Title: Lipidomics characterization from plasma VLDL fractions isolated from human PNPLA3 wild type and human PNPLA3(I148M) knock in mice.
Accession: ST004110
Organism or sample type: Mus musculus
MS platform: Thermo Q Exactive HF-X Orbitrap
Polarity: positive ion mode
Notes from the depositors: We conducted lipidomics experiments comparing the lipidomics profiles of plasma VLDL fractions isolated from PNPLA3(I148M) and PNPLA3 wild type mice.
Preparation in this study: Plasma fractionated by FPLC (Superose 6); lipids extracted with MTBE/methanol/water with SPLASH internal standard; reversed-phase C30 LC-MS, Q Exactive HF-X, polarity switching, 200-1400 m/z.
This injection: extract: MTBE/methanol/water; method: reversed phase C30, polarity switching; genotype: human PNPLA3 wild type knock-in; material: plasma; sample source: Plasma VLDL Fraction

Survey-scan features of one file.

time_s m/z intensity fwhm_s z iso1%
660 771.6727 1.1e5 27 - -
660 318.3002 1.1e5 29 - -
661 227.1005 1.2e5 53 - -
664 700.2350 1.9e5 7 - -
665 335.2191 1.1e5 45 - -
666 924.2707 2.9e5 7 1 78
667 494.4764 2.7e5 257 - -
667 294.9389 1.1e5 48 - -
669 309.1673 1.1e5 212 - -
671 671.6091 1.2e5 29 - -
671 339.2140 1.1e5 118 - -
672 756.5547 2.0e5 9 - -
672 341.2300 1.0e5 7 - -
672 335.2553 1.0e5 8 - -
675 204.1343 1.0e5 50 - -
676 305.1572 1.2e5 31 - -
676 432.2383 1.2e5 154 - -
680 256.0867 2.3e5 7 - -
680 223.1187 2.0e5 333 - -
680 243.0195 1.9e5 6 - -
680 313.1980 1.6e5 206 - -
680 280.0967 1.5e5 35 - -
680 544.4576 1.5e5 6 - -
680 201.0083 1.1e5 7 - -
681 806.5702 1.5e5 10 - -
683 202.1381 2.0e5 341 - -
684 215.0791 2.3e5 315 - -
684 549.4818 1.0e5 35 - -
685 219.1449 2.1e5 198 - -
685 610.5770 1.4e5 6 - -
685 309.2034 1.3e5 299 - -
685 212.1757 1.1e5 42 - -
685 215.1755 1.1e5 57 - -
686 540.5358 1.6e5 36 - -
686 223.0700 1.1e5 53 - -
687 266.1475 1.2e5 258 - -
688 278.1601 1.1e5 8 - -
689 339.3733 1.1e5 49 - -
689 204.1239 1.1e5 36 - -
690 381.3404 1.1e5 153 - -
693 256.1541 1.1e5 17 - -
694 782.5697 2.0e5 11 - -
694 343.2243 1.3e5 15 - -
694 245.1361 1.0e5 23 - -
694 321.2037 1.0e5 35 - -
695 405.1255 1.2e5 217 - -
695 280.0966 1.2e5 12 - -
696 222.1348 1.3e5 190 - -
696 280.1760 1.3e5 301 - -
696 323.2189 1.1e5 45 - -
696 313.1167 1.1e5 23 - -
697 746.6764 1.3e5 26 - -
698 277.0692 1.1e5 24 - -
699 266.1965 1.2e5 318 - -
700 295.2128 1.2e5 138 - -
702 245.1720 1.5e5 144 - -
702 673.5294 1.2e5 72 - -
702 229.1046 1.2e5 82 - -
702 595.5231 1.1e5 14 - -
704 265.0907 1.1e5 19 - -
704 249.1463 1.1e5 30 - -
705 457.2772 1.9e5 184 - -
705 508.5818 1.5e5 8 - -
705 364.3054 1.2e5 268 - -
707 717.6140 1.2e5 223 - -
708 294.9388 1.2e5 59 - -
708 776.5735 1.2e5 71 - -
708 327.2016 1.0e5 36 - -
711 368.3158 1.1e5 11 - -
711 241.0696 1.1e5 149 - -
712 304.2493 2.3e5 337 - -
712 221.1759 1.6e5 236 - -
712 271.1764 1.1e5 12 - -
713 228.1456 1.3e5 231 - -
713 689.5246 1.1e5 24 - -
713 409.3718 1.0e5 11 - -
714 270.1558 1.2e5 311 - -
714 225.1961 1.1e5 24 - -
714 517.2567 1.0e5 106 - -
715 254.1690 1.0e5 11 - -
715 201.1235 1.0e5 76 - -
716 542.4267 1.4e5 147 - -
716 309.1672 1.1e5 47 - -
717 214.1801 1.3e5 79 - -
717 356.9093 1.3e5 215 - -
717 385.2925 1.2e5 94 - -
717 756.5542 1.2e5 7 - -
717 338.2173 1.2e5 346 - -
717 506.5130 1.1e5 13 - -
717 227.1005 1.0e5 31 - -
718 350.2980 1.8e5 249 - -
719 229.1659 1.8e5 170 - -
719 674.6204 1.1e5 43 - -
720 293.1722 1.4e5 125 - -
720 313.1619 1.3e5 130 - -
720 240.1706 1.2e5 9 - -
720 339.2137 1.1e5 28 - -
720 293.1966 1.0e5 10 - -
720 243.0194 1.0e5 12 - -
720 222.1348 1.2e5 13 - -
720 570.5478 1.2e5 4 - -
720 801.7289 1.0e5 6 - -
721 758.6776 2.8e5 23 - -
721 310.2351 1.3e5 276 - -
721 211.0926 1.2e5 98 - -
721 240.1898 1.1e5 38 - -
721 291.2536 1.1e5 6 - -
722 744.7015 3.2e5 18 - -
722 240.1530 1.3e5 304 - -
722 331.2089 1.3e5 26 - -
722 255.0750 1.1e5 97 - -
722 230.1751 1.0e5 4 - -
723 301.1619 1.7e5 205 - -
723 210.1603 1.6e5 164 - -
723 847.6043 1.4e5 5 - -
723 277.2019 1.1e5 48 - -
723 229.1912 1.1e5 11 - -
723 328.2845 1.0e5 11 - -
724 289.1621 1.6e5 25 - -
724 776.6968 1.6e5 11 - -
724 231.1350 1.4e5 171 - -
724 727.6725 1.2e5 11 - -
724 216.1594 1.1e5 28 - -
724 235.1914 1.1e5 8 - -
724 211.1440 1.1e5 21 - -
725 508.5818 4.4e5 6 1 34
725 260.1353 1.4e5 78 - -
726 351.3296 1.9e5 304 - -
726 204.1595 1.4e5 333 - -
726 343.2242 1.3e5 11 - -
727 255.1449 1.4e5 211 - -
727 224.1501 1.3e5 187 - -
727 258.1561 1.3e5 69 - -
727 215.1755 1.1e5 9 - -
727 277.0692 1.0e5 12 - -
727 384.3259 1.4e5 19 - -
727 248.1352 1.4e5 235 - -
727 271.1763 1.3e5 8 - -
727 725.7253 1.3e5 9 - -
727 333.2397 1.2e5 264 - -
727 251.2230 1.1e5 74 - -
728 226.9515 2.3e5 100 - -
729 239.0801 1.4e5 130 - -
729 364.3053 1.3e5 9 - -
730 800.7255 2.1e5 29 - -
730 231.1591 1.4e5 331 - -
730 293.2698 1.3e5 139 - -
730 297.2034 1.2e5 311 - -
731 547.3999 2.0e5 4 - -
731 209.1649 1.2e5 287 - -
732 705.5904 4.2e5 31 1 45
732 700.6361 2.8e5 26 - -
732 754.7226 2.2e5 24 - -
732 685.6938 1.8e5 18 - -
732 478.4815 1.4e5 60 - -
732 222.1713 1.2e5 7 - -
733 755.6772 3.2e5 19 1 52
733 344.1760 2.0e5 96 - -
733 663.6401 1.9e5 25 - -
733 647.6459 1.8e5 15 - -
733 437.3608 1.7e5 97 - -
733 787.7082 1.6e5 26 - -
733 549.4815 1.5e5 77 - -
734 212.1587 1.9e5 148 - -
734 210.1795 1.7e5 157 - -
734 204.1173 1.5e5 144 - -
734 231.1201 1.5e5 138 - -
734 235.1180 1.3e5 6 - -
734 720.5176 1.1e5 4 - -
735 360.3234 3.8e5 7 - -
735 546.4882 2.8e5 9 - -
735 828.5520 2.3e5 8 - -
735 227.1004 2.1e5 19 - -
735 268.1021 2.0e5 11 - -
735 287.1465 1.7e5 110 - -
735 211.0926 1.7e5 55 - -
735 265.1658 1.6e5 139 - -
735 311.1441 1.6e5 12 - -
735 241.0695 1.6e5 12 - -
735 269.1607 1.5e5 210 - -
735 328.2843 1.1e5 6 - -
735 251.1114 3.9e5 14 - -
735 353.1542 2.7e5 12 - -
735 388.8004 2.4e5 7 - -
735 381.2973 1.9e5 5 - -
735 815.7148 1.8e5 34 - -
735 443.1829 1.7e5 59 - -
735 257.1722 1.6e5 287 - -
735 512.3012 1.3e5 176 - -
735 295.2242 1.1e5 90 - -
735 285.2980 1.1e5 19 - -
736 409.3128 4.5e5 10 - -
736 283.0801 4.0e5 12 - -
736 339.1386 3.5e5 9 - -
736 393.4219 3.3e5 5 - -
736 279.1064 2.9e5 13 - -
736 757.6204 2.8e5 4 2 106
736 375.3890 2.6e5 5 - -
736 392.3134 2.4e5 14 - -
736 710.6950 2.4e5 17 - -
736 381.1493 2.2e5 12 - -
736 323.1452 1.9e5 21 - -
736 567.4919 1.9e5 31 - -
736 252.1447 1.7e5 410 - -
736 207.0853 1.7e5 258 - -
736 438.2272 1.7e5 5 - -
736 591.5655 1.6e5 8 - -
736 244.1405 1.5e5 256 - -
736 313.1616 1.4e5 8 - -
736 266.1474 1.4e5 39 - -
736 216.1457 1.2e5 217 - -
736 674.6200 1.1e5 15 - -
737 269.0646 4.4e5 9 - -
737 395.3501 4.3e5 11 - -
737 549.5362 4.3e5 62 - -
737 556.5300 3.1e5 12 - -
737 739.5731 3.1e5 12 - -
737 281.1219 2.4e5 18 - -
737 276.1066 2.3e5 16 - -
737 282.1172 2.2e5 8 - -
737 290.2337 1.7e5 192 - -
737 605.5982 1.7e5 5 - -
737 311.1825 1.7e5 183 - -
737 323.1825 1.5e5 44 - -
737 203.1504 1.3e5 245 - -
738 477.4782 3.5e5 248 - -
738 237.0958 3.0e5 11 - -
738 265.0907 2.8e5 9 - -
738 550.5391 2.7e5 44 - -
738 577.5674 2.5e5 25 - -
738 720.6367 2.3e5 4 - -
738 517.2561 2.2e5 16 - -
738 750.7233 2.2e5 24 - -
738 223.0700 2.1e5 16 - -
738 283.2244 1.9e5 78 - -
738 535.5023 1.8e5 129 - -
738 359.1674 1.6e5 322 - -
738 503.4937 1.6e5 15 - -
738 274.2013 1.6e5 52 - -
738 408.3320 1.6e5 211 - -
738 369.2977 1.5e5 148 - -
738 440.3854 1.4e5 5 - -
738 301.4878 1.1e5 8 - -
739 211.1805 2.0e5 124 - -
739 214.0498 1.9e5 6 - -
739 308.2431 1.9e5 95 - -
739 325.1981 1.9e5 113 - -
739 268.1761 1.8e5 262 - -
739 294.2277 1.6e5 53 - -
739 228.1456 1.5e5 190 - -
739 240.1807 1.3e5 338 - -
739 240.1898 1.1e5 11 - -
740 771.6930 2.7e5 9 - -
740 237.1341 1.9e5 66 - -
740 679.6352 1.9e5 44 - -
740 266.1727 1.9e5 27 - -
740 736.6349 1.9e5 5 - -
740 546.2854 1.9e5 27 - -
740 221.1759 1.8e5 25 - -
740 421.3517 1.8e5 90 - -
740 240.1452 1.7e5 234 - -
740 506.5128 1.6e5 50 - -
740 762.6920 1.5e5 5 - -
740 701.5827 1.3e5 8 - -
741 725.6879 3.3e5 12 1 41
741 741.5539 2.3e5 5 - -
741 723.7082 2.1e5 25 - -
741 551.2407 1.7e5 21 - -
741 839.7927 1.7e5 22 - -
741 323.2189 1.6e5 41 - -
741 1021.8513 1.6e5 4 - -
741 309.1305 1.3e5 297 - -
741 245.1607 1.2e5 4 - -
741 577.5129 1.1e5 21 - -
741 212.1758 1.0e5 19 - -
742 798.7197 3.0e5 18 1 53
742 786.6836 2.4e5 15 - -
742 224.9196 2.3e5 8 - -
742 749.7247 2.2e5 17 - -
742 265.1657 1.6e5 54 - -
742 204.1595 1.3e5 50 - -
742 240.1528 1.3e5 11 - -
743 769.6917 4.3e5 29 - -
743 709.6922 4.3e5 19 - -
743 814.7148 3.3e5 18 - -
743 786.5256 2.9e5 7 - -
743 374.3028 2.6e5 22 - -
743 346.3329 2.1e5 4 - -
743 761.6883 1.9e5 10 - -
743 751.6328 1.6e5 6 - -
743 281.1721 1.6e5 49 - -
743 414.2697 1.5e5 40 - -
743 265.0034 1.5e5 33 - -
743 209.1648 1.3e5 41 - -
743 760.6706 3.2e5 17 - -
743 680.5786 2.7e5 12 - -
743 785.6885 1.5e5 4 - -
743 285.2981 1.1e5 7 - -
744 339.2140 1.2e5 13 - -
744 215.1755 1.2e5 43 - -
745 455.3773 1.7e5 124 - -
745 267.1930 1.2e5 29 - -
745 496.3849 1.0e5 25 - -
745 605.5986 1.0e5 12 - -
745 775.2540 1.0e5 5 - -
745 262.2376 1.0e5 6 - -
746 739.5963 4.0e5 13 1 48
746 254.1246 1.9e5 302 - -
746 222.1347 1.1e5 7 - -
746 313.1167 1.1e5 28 - -
747 283.2128 1.3e5 46 - -
747 271.1765 1.0e5 14 - -
748 251.2229 1.3e5 6 - -
748 733.5538 1.2e5 13 - -
748 307.2490 1.1e5 35 - -
749 242.0347 1.7e5 44 - -
749 255.0749 1.2e5 21 - -
749 255.1450 1.1e5 43 - -
751 266.2226 1.1e5 9 - -
752 746.6744 1.3e5 16 - -
752 208.1332 1.1e5 26 - -
752 356.9093 1.0e5 5 - -
753 333.2397 1.1e5 9 - -
754 369.2976 1.6e5 43 - -
754 231.1350 1.4e5 25 - -
754 381.3404 1.2e5 16 - -
754 291.2536 1.1e5 41 - -
755 452.3582 1.3e5 38 - -
755 405.1255 1.3e5 21 - -
755 233.1536 1.3e5 43 - -
755 645.4981 1.2e5 21 - -
755 595.5237 1.2e5 12 - -
756 804.5525 1.4e5 9 - -
758 392.2878 1.2e5 38 - -
758 345.0471 1.2e5 28 - -
758 266.1385 1.1e5 16 - -
758 215.2199 1.0e5 22 - -
759 747.5661 1.2e5 29 - -
759 776.5734 1.2e5 17 - -
760 338.2173 1.4e5 46 - -
760 293.2698 1.2e5 34 - -
760 229.1047 1.1e5 28 - -
761 255.1062 3.9e5 42 - -
761 629.5032 1.1e5 4 - -
761 591.5649 1.0e5 24 - -
761 307.0313 1.0e5 15 - -
761 309.1672 1.0e5 25 - -
762 277.0692 1.3e5 43 - -
762 279.1576 1.2e5 35 - -
762 220.9346 1.0e5 8 - -
763 293.1721 1.2e5 44 - -
764 288.9218 1.8e5 43 - -
765 227.1868 2.5e5 61 - -
765 425.2871 2.0e5 44 - -
765 295.1877 1.9e5 261 - -
765 356.2852 1.4e5 43 - -
765 333.2398 1.3e5 8 - -
765 542.4268 1.2e5 23 - -
765 216.1457 1.2e5 26 - -
765 217.1196 1.2e5 24 - -
765 211.1441 1.1e5 16 - -
765 595.5236 1.0e5 6 - -
766 651.5670 2.3e5 25 1 52
766 254.1609 1.4e5 403 - -
767 267.1569 1.4e5 43 - -
768 295.2128 1.2e5 43 - -
768 286.2376 1.2e5 5 - -
768 321.2037 1.1e5 29 - -
769 308.2431 1.5e5 40 - -
769 294.9389 1.3e5 19 - -
770 235.1301 2.3e5 360 - -
770 302.2336 1.5e5 47 - -
770 278.1602 1.2e5 12 - -
771 780.5520 2.6e5 11 1 44
771 224.9208 1.0e5 22 - -
772 204.1239 1.0e5 21 - -
773 765.5385 1.4e5 18 - -
773 820.5575 1.1e5 14 - -
774 256.0868 1.2e5 13 - -
774 595.5228 1.1e5 11 - -
774 282.1174 1.0e5 11 - -
774 837.5918 3.9e5 26 - -
774 736.5068 3.8e5 16 1 62
774 776.5473 2.9e5 18 1 64
774 699.6399 2.0e5 17 - -
774 429.3187 1.4e5 43 - -
774 665.5995 1.4e5 7 - -
774 280.0967 1.2e5 42 - -
774 239.0801 1.1e5 43 - -
774 266.1474 1.0e5 11 - -
775 353.9360 1.2e5 45 - -
775 258.1561 1.1e5 34 - -
776 733.5070 2.2e5 28 - -
776 248.1241 1.3e5 52 - -
776 280.1760 1.3e5 45 - -
776 702.4136 1.2e5 17 - -
776 340.3322 1.1e5 16 - -
777 819.5537 2.3e5 19 - -
777 722.5020 1.7e5 16 - -
777 315.1223 1.4e5 43 - -
